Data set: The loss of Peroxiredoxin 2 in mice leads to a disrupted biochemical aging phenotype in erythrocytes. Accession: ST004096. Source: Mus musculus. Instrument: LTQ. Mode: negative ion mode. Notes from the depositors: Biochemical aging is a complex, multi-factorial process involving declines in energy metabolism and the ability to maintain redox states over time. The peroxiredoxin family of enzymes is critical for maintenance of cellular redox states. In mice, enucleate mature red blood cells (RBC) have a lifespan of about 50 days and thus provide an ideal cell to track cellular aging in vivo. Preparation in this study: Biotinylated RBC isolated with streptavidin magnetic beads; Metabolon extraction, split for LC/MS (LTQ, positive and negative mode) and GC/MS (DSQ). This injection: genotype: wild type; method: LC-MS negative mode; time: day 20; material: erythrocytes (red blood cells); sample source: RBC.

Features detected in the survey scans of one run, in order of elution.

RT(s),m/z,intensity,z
173,387.0,1.6e3,-
173,216.0,1.6e3,-
173,384.6,1.4e3,-
173,222.2,1.0e3,-
173,245.8,1.2e4,1
173,421.1,8.8e3,1
173,223.1,4.1e3,1
173,215.2,3.6e3,-
173,263.1,2.7e3,-
173,321.5,2.3e3,1
173,494.9,2.0e3,-
173,306.1,1.5e3,1
173,264.2,1.4e3,-
173,327.2,1.4e3,-
173,443.0,1.4e3,-
173,331.6,9.0e2,-
174,281.8,1.2e4,-
174,234.0,1.0e4,1
174,236.0,7.2e3,1
174,250.3,2.5e3,-
174,295.9,2.0e3,-
174,819.0,1.6e3,-
174,226.2,1.4e3,-
174,378.1,1.4e3,-
174,440.1,1.3e3,-
174,217.1,1.2e3,-
174,862.8,1.1e3,-
174,363.3,1.1e3,-
174,359.4,9.9e2,-
174,298.3,9.5e2,-
174,293.8,9.1e2,-
174,454.2,9.0e2,-
174,218.1,1.1e3,-
174,863.2,1.0e3,1
174,362.4,9.2e2,-
175,316.8,2.8e3,-
175,641.9,1.9e3,-
175,268.6,1.0e3,-
175,878.7,9.8e2,-
175,284.2,3.6e3,-
175,191.2,2.1e3,-
175,239.1,1.4e3,-
175,641.1,1.4e3,-
176,178.1,1.0e4,-
176,204.1,2.0e3,-
176,502.5,1.5e3,-
176,286.2,1.3e3,-
176,365.7,3.5e3,1
176,413.3,3.3e3,1
176,504.6,1.6e3,-
177,559.3,4.5e3,-
177,241.1,3.7e3,-
177,251.7,1.1e3,-
178,373.2,1.3e3,-
178,246.2,1.3e3,-
178,295.3,1.0e3,-
178,299.3,1.0e3,-
178,333.6,1.6e3,-
178,156.2,1.3e3,-
179,365.5,1.6e3,-
179,350.5,1.1e3,-
180,189.2,4.4e3,-
181,440.4,1.3e3,-
181,420.4,1.1e3,-
181,400.4,9.3e2,-
181,144.3,3.1e3,-
181,417.0,1.0e3,-
182,312.5,2.2e3,-
182,456.1,9.5e2,-
182,267.4,9.0e2,-
182,327.5,8.9e2,-
183,228.9,8.4e3,-
183,507.4,1.1e3,-
183,373.6,1.1e3,-
183,248.2,9.5e2,-
183,332.6,9.4e2,-
183,329.6,9.1e2,-
183,603.3,2.6e3,1
183,258.5,1.0e3,-
184,244.8,2.2e3,-
184,250.7,4.3e3,-
184,266.9,1.8e3,-
184,418.4,1.6e3,-
184,328.7,1.6e3,-
184,308.8,1.1e3,-
184,348.4,9.4e2,-
184,194.3,2.0e3,-
184,356.6,1.5e3,-
185,222.1,1.1e3,-
185,312.0,1.1e3,-
186,228.2,8.7e3,-
186,462.2,6.2e3,1
186,334.6,2.6e3,-
186,385.1,2.1e3,-
186,160.2,1.3e3,-
187,311.3,2.7e3,-
187,484.1,2.2e3,-
187,262.3,1.1e3,-
187,592.4,9.3e2,-
188,287.7,7.0e3,-
188,289.8,4.4e3,1
188,327.9,4.4e3,-
188,489.7,2.6e3,1
188,280.0,2.4e3,-
188,439.2,1.3e3,-
188,509.0,8.2e3,1
188,511.0,4.8e3,1
188,506.9,4.5e3,1
188,289.3,3.5e3,-
188,278.0,3.0e3,-
188,327.2,2.1e3,-
188,775.7,1.9e3,1
188,279.3,1.9e3,-
188,291.0,1.7e3,-
188,301.1,1.7e3,-
188,282.3,1.7e3,-
188,777.8,1.4e3,1
188,429.1,1.1e3,-
188,341.7,9.9e2,-
188,329.1,2.1e3,-
188,773.7,1.3e3,-
188,259.1,1.1e3,-
189,325.9,5.6e3,1
189,233.2,1.8e3,-
189,343.7,1.0e3,-
189,120.4,3.3e3,-
189,411.7,2.7e3,-
189,647.4,2.1e3,1
189,409.5,1.8e3,-
190,305.2,1.8e3,-
190,192.2,1.5e3,-
190,409.7,1.2e3,-
190,385.1,2.1e3,-
190,298.6,1.3e3,-
190,210.1,1.0e3,-
192,272.9,1.2e3,-
192,350.6,1.0e3,-
192,416.8,1.2e3,-
192,252.4,1.1e3,-
192,272.3,1.0e3,-
192,237.1,1.0e3,-
192,401.1,9.8e2,-
192,706.3,9.3e2,-
193,300.8,1.1e3,-
193,462.2,1.2e4,1
193,484.2,1.6e3,-
193,485.1,9.8e2,-
193,439.3,9.4e2,-
194,316.8,3.5e3,-
194,418.7,1.5e3,-
194,440.3,1.4e3,-
194,286.6,1.2e3,-
194,398.8,9.9e2,-
194,266.6,1.2e3,-
194,440.5,1.2e3,-
194,605.2,9.2e2,-
194,691.4,1.1e3,1
194,411.7,9.9e2,-
195,385.1,1.2e3,-
195,222.2,1.0e3,-
195,265.1,1.0e3,-
195,378.0,9.4e2,-
195,501.1,9.4e2,-
196,372.7,1.4e3,-
196,460.7,9.8e2,-
196,197.0,5.6e3,-
196,373.5,1.1e3,-
196,291.0,1.1e3,-
197,202.3,2.5e3,-
197,316.5,1.7e3,-
197,473.8,1.0e3,-
197,426.7,9.9e2,-
197,480.7,9.2e2,1
197,301.3,1.3e3,-
197,266.3,1.1e3,-
197,237.0,1.0e3,-
197,417.8,1.0e3,-
197,345.3,9.7e2,-
197,455.3,9.2e2,-
198,329.4,1.2e3,-
198,246.4,2.1e3,-
198,240.0,2.0e3,-
198,328.4,1.8e3,-
198,491.8,9.8e2,-
198,436.8,9.4e2,-
199,373.1,2.8e3,-
199,341.1,1.2e3,-
199,396.5,1.1e3,-
199,322.8,1.0e3,-
199,378.6,9.1e2,-
199,456.0,1.5e3,-
199,360.7,1.4e3,-
199,526.1,1.3e3,-
199,735.5,1.1e3,-
199,582.6,9.3e2,-
200,243.0,6.7e3,-
200,280.5,1.2e3,-
200,364.2,2.0e3,-
200,344.9,1.5e3,-
200,462.8,9.5e2,-
